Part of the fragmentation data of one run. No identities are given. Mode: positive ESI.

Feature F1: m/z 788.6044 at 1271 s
strong (>30%): 183.967
medium (5-30%): 184.979 185.961 770.777
weak (<5%): 421.383 524.505 546.447 564.445 626.565 663.749 752.758

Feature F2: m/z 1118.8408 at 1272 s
strong (>30%): 1118.842
weak (<5%): 111.044 115.075 143.070

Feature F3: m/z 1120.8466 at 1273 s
strong (>30%): 1120.846
weak (<5%): 143.070

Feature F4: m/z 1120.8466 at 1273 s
strong (>30%): 1120.239 1120.947

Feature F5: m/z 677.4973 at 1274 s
strong (>30%): 150.969
medium (5-30%): 658.622 659.617
weak (<5%): 336.307 379.317 397.321 423.466 522.529 536.478 634.589 641.658 660.545

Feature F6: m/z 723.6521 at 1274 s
strong (>30%): 380.460 381.437
medium (5-30%): 382.412 398.484 399.430 439.539 440.524 663.751

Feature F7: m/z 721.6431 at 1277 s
strong (>30%): 380.361
medium (5-30%): 381.336 398.324 439.450
weak (<5%): 184.026 334.406 366.332 378.344 440.427 566.636 662.658

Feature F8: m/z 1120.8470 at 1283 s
strong (>30%): 1120.196 1121.014

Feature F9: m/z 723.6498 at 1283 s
strong (>30%): 380.315 381.318 723.650
medium (5-30%): 116.070 382.321 439.388 440.392
weak (<5%): 117.073 129.102 265.252 266.256 366.299 367.302 378.299 379.303 398.325 399.329 411.357 441.394

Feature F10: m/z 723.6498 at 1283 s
strong (>30%): 380.391 381.385
medium (5-30%): 382.387 399.405 439.486 440.487 472.477 663.690 705.763

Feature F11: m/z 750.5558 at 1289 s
strong (>30%): 184.073 486.372 488.392 495.280 498.377 500.393 551.329 607.388
medium (5-30%): 113.842 131.955 185.077 207.221 211.242 293.741 344.774 375.219 480.358 497.246 534.213 710.984

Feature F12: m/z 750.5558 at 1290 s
strong (>30%): 663.496
medium (5-30%): 470.430 480.488 482.501 486.445 488.530 494.547 498.517 500.529 607.535 609.700 732.700
weak (<5%): 184.071 468.498 499.877 512.478 514.308 682.417 692.615 714.735 715.662 733.700

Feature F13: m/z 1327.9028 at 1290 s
strong (>30%): 608.487 663.463 664.510 665.482
medium (5-30%): 495.259 496.267 551.342 552.405 553.467 607.340 609.495
weak (<5%): 439.221 440.326 441.244 497.320 610.558 666.333 879.648 969.889 1071.836 1275.308 1310.097

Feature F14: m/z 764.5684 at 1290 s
strong (>30%): 184.073
medium (5-30%): 102.127 185.076 186.077

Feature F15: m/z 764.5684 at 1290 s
strong (>30%): 183.968
medium (5-30%): 185.008 185.971 482.296 500.565 609.695 746.286 746.890
weak (<5%): 468.433 493.441 502.525 511.591 514.595 584.699 586.643 595.444 623.638 646.662 664.604 665.596 728.778 736.880

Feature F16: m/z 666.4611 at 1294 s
strong (>30%): 496.267 497.271 498.273 553.334 554.336
medium (5-30%): 278.247 440.207 441.209 442.211 495.251 552.332 609.399 610.399 648.587
weak (<5%): 260.237 261.221 296.255 350.905 439.161 479.200 551.318 574.656

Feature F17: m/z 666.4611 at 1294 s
strong (>30%): 609.509 610.451
medium (5-30%): 553.424 554.422 648.674
weak (<5%): 552.399 608.593 611.321 630.519

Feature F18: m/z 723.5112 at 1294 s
strong (>30%): 380.315 381.318
medium (5-30%): 115.087 116.070 180.012 367.301 382.321 439.387 440.391 472.399 486.413 495.238 551.316 608.388 632.982 672.111
weak (<5%): 167.880 367.073 399.101 613.833 658.923 672.588

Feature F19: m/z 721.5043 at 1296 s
strong (>30%): 184.072 380.315
medium (5-30%): 116.070 205.119 248.292 329.347 439.384 472.764 495.230 496.223 592.388

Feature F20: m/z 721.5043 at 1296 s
strong (>30%): 184.099 380.273 565.558 566.553
medium (5-30%): 185.147 324.240 352.350 366.344 381.357 439.448 513.345 579.703 659.773 663.558 675.463 702.951 703.746
weak (<5%): 322.255 323.204 392.003 580.527 679.733

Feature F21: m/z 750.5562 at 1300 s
strong (>30%): 184.073 495.214 495.258 498.383 551.318 552.306 607.375 671.974
medium (5-30%): 99.930 103.905 224.144 262.207 327.056 338.690 417.113 470.846 613.057 719.638

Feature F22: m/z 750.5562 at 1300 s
strong (>30%): 663.535 732.900
medium (5-30%): 184.005 498.500 581.004 581.676 607.460 609.607 731.775
weak (<5%): 470.389 482.551 486.594 500.556 509.675 514.442 662.607 674.616 692.813 707.813 714.760 718.719 733.884

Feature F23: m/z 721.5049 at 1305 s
strong (>30%): 380.337 565.561 566.496 580.497 703.156
medium (5-30%): 184.104 439.285 567.150 579.518 581.346 653.328 662.651 703.852 704.619
weak (<5%): 335.341 348.219 619.473 660.686 661.738 663.747 665.360 685.757

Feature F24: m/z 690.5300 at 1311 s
strong (>30%): 164.024
medium (5-30%): 549.534 672.716
weak (<5%): 150.058 162.111 164.895 671.817

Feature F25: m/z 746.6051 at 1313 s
strong (>30%): 183.989 591.544 648.638
medium (5-30%): 384.422 584.602 605.481 728.645
weak (<5%): 265.244 282.289 380.274 424.404 480.431 482.437 490.535 496.422 563.545 583.748 630.672 688.479 710.685 727.677 729.560

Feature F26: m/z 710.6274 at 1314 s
strong (>30%): 488.517
medium (5-30%): 486.506 489.485 692.731
weak (<5%): 366.348 440.451 487.553 652.723 665.577 674.711 691.787

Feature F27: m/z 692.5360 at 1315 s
strong (>30%): 692.536
medium (5-30%): 164.093
weak (<5%): 165.097

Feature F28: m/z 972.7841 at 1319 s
strong (>30%): 972.784
weak (<5%): 111.044 115.075 143.070

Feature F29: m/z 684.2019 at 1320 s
strong (>30%): 221.084 341.017 355.069 359.027
medium (5-30%): 147.065 149.045 207.032 223.063 225.042 239.094 266.998 281.050 285.009 299.061 400.984 429.087 475.002 665.590
weak (<5%): 295.102 324.985 418.994 666.593

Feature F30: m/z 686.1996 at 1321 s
strong (>30%): 221.084 341.017 342.017 343.015 355.069 357.067 359.027 361.025 431.086
medium (5-30%): 147.065 149.045 207.032 222.085 223.080 225.043 266.998 281.050 356.070 360.028 402.982 429.087 430.089

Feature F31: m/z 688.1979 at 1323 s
strong (>30%): 221.084 223.080 341.017 342.017 343.015 344.015 345.013 357.067 361.026
medium (5-30%): 147.065 149.044 222.084 225.043 268.995 283.048 356.070 358.067 359.062 360.028 362.026 363.023 431.086

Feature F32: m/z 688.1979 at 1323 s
strong (>30%): 431.062 432.047 433.050
medium (5-30%): 342.062 343.009 343.967 345.011 355.073 356.063 357.043 358.037 359.018 429.107 430.074 645.580 670.572
weak (<5%): 223.079 340.962 447.125 449.186 669.713 671.212

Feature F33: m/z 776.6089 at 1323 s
strong (>30%): 184.018
medium (5-30%): 185.008 757.853 758.747
weak (<5%): 186.006 688.562 689.692 740.742 759.741

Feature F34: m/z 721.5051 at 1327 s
strong (>30%): 580.626 702.726 703.653
medium (5-30%): 380.340 439.483 579.631 653.379 685.732
weak (<5%): 164.147 398.484 405.380 406.311 409.395 421.367 424.447 425.381 619.440 662.717 663.558 665.489 674.781 688.711

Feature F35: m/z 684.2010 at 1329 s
strong (>30%): 221.084 341.017 355.069 359.028
medium (5-30%): 147.065 149.045 207.032 223.063 225.043 239.094 266.999 281.051 285.009 299.061 400.984 429.088
weak (<5%): 295.103 324.986 326.964 415.037 418.995 475.004

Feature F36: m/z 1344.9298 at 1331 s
strong (>30%): 1327.207 1344.917
medium (5-30%): 691.468 732.692 876.784 902.176 995.890 1007.122 1077.877 1086.051 1201.848 1232.792 1272.933 1309.008 1309.939 1313.072 1314.369 1317.120 1326.348 1328.257
weak (<5%): 933.949 1277.615

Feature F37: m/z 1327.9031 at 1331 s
strong (>30%): 1309.642 1310.653
medium (5-30%): 616.346 664.421 740.758 795.585 885.639 895.075 899.771 933.141 1027.902 1048.773 1072.028 1141.711 1209.875 1215.032 1218.055 1259.648 1268.012 1291.539 1292.270 1292.953

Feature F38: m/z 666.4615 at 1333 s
strong (>30%): 553.334 554.337 610.399 666.461
medium (5-30%): 552.332 609.396 648.590
weak (<5%): 260.237 261.221 278.247 283.263 296.258 309.278 314.269 370.369 497.273 498.274 608.393 630.576

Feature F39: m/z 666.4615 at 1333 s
strong (>30%): 609.526 610.442 648.605
medium (5-30%): 554.408
weak (<5%): 552.417 553.399 608.503 611.193 612.334 630.631

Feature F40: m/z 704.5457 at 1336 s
strong (>30%): 164.046 563.610
medium (5-30%): 686.712
weak (<5%): 162.045 164.865 491.527 541.574 668.763 685.694 688.522

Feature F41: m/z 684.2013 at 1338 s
strong (>30%): 221.084 341.017 355.069 359.027 429.087
medium (5-30%): 147.065 149.044 207.032 223.063 225.043 239.094 266.998 281.050 285.009 295.102 299.061 400.984 475.003 648.589 665.621 666.603
weak (<5%): 489.055

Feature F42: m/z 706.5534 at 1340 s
strong (>30%): 164.074
medium (5-30%): 165.070
weak (<5%): 687.728 688.751

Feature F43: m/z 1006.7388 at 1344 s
strong (>30%): 988.792
medium (5-30%): 309.272 311.264 630.656 695.431 826.949 844.858 948.031 952.961 960.804 963.033 970.964 971.672 974.888 988.024 989.770
weak (<5%): 327.174 546.377 582.436 596.606 622.726 706.728

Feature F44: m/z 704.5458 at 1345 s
strong (>30%): 164.043
medium (5-30%): 563.601
weak (<5%): 149.066 162.020 165.027 541.507 685.646 686.716 688.409

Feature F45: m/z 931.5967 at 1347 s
strong (>30%): 593.276 652.288 653.296
medium (5-30%): 621.273 931.593
weak (<5%): 517.222 535.234 561.258 566.253 579.272 594.291 654.310 857.557 871.572

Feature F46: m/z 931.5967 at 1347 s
strong (>30%): 653.365
medium (5-30%): 593.335 652.536 654.346 857.619 899.589
weak (<5%): 594.349 621.418 858.597 871.628 903.671 913.817

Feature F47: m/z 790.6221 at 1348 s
strong (>30%): 184.023 772.793
medium (5-30%): 185.003 186.060 754.840
weak (<5%): 524.374 772.083 773.854

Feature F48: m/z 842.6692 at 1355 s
strong (>30%): 184.073 842.674
medium (5-30%): 185.077 204.246 345.705 462.227 503.448 530.790 552.292 586.460 662.610 772.132 798.673 824.671 824.757

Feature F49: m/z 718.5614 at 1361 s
strong (>30%): 164.009 577.568
medium (5-30%): 700.621
weak (<5%): 164.964 555.520 699.633 701.576

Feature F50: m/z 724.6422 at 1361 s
strong (>30%): 488.484
medium (5-30%): 380.371 486.526 489.458
weak (<5%): 381.459 439.446 454.415 705.794 706.724

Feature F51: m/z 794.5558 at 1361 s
strong (>30%): 164.033 776.725
medium (5-30%): 368.260 378.323 516.476 530.403 777.606
weak (<5%): 379.306 437.412 498.479 512.468 515.449 527.430 528.499 631.640 692.616 734.433 735.642 736.786 758.803 762.222 775.827

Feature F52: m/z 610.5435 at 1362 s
strong (>30%): 592.565
medium (5-30%): 272.258 320.331 338.341 574.555 578.550
weak (<5%): 95.085 97.101 109.101 258.242 262.252 266.283 280.263 282.278 284.294 298.273 308.331 324.326 334.346 352.357 356.350 560.540

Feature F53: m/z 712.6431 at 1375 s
strong (>30%): 488.472
medium (5-30%): 460.454 474.496 489.428
weak (<5%): 442.389 461.469 475.563 502.483 693.717 694.692

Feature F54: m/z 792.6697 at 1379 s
strong (>30%): 500.468 528.495
medium (5-30%): 482.470 510.492 774.810
weak (<5%): 236.122 501.435 511.500 514.623 529.515

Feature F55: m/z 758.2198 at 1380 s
strong (>30%): 149.045 221.084 281.051 299.061 341.018 355.070 415.036
medium (5-30%): 147.066 207.032 225.043 239.095 266.999 285.009 326.965 344.976 359.028 429.088
weak (<5%): 223.063 295.103 400.984 475.003 503.108

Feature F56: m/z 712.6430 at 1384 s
strong (>30%): 488.496
medium (5-30%): 489.476 693.750 694.724
weak (<5%): 442.438 460.459 474.516 502.578 676.746

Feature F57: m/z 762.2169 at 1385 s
strong (>30%): 184.073
medium (5-30%): 147.065 149.044 221.084 223.080 281.051 282.051 283.047 301.058 341.017 342.017 343.015 357.067 361.025 417.034
weak (<5%): 151.041 222.084 284.048 299.061 345.012 418.034 419.031

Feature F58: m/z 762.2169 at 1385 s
strong (>30%): 184.017 281.029 282.001 283.050 431.108 505.134 506.114 507.147 744.792
medium (5-30%): 284.098 285.049 343.021 357.203 417.118 429.266 430.112 432.107 433.080 503.089 504.188 607.630 743.804

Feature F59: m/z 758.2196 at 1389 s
strong (>30%): 149.045 221.084 281.051 299.061 341.017 355.069 415.036
medium (5-30%): 147.065 207.032 225.043 239.095 266.999 285.009 326.965 344.976 359.028 429.088 475.002
weak (<5%): 223.063 400.984 503.107 518.430

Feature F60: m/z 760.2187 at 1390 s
strong (>30%): 147.065 149.045 184.073 221.084 281.051 282.051 283.048 299.061 341.017 343.015 417.034
medium (5-30%): 207.032 225.042 301.059 342.017 355.070 356.071 357.067 359.028 361.025 415.035 416.036

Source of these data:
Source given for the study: soil microbial community
Acquired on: LTQ Orbitrap Velos Pro
Study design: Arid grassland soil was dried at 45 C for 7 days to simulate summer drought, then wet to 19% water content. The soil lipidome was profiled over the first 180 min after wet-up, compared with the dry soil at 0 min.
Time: 180 min after wet-up
Treatment: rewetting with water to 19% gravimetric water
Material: arid grassland soil
Method: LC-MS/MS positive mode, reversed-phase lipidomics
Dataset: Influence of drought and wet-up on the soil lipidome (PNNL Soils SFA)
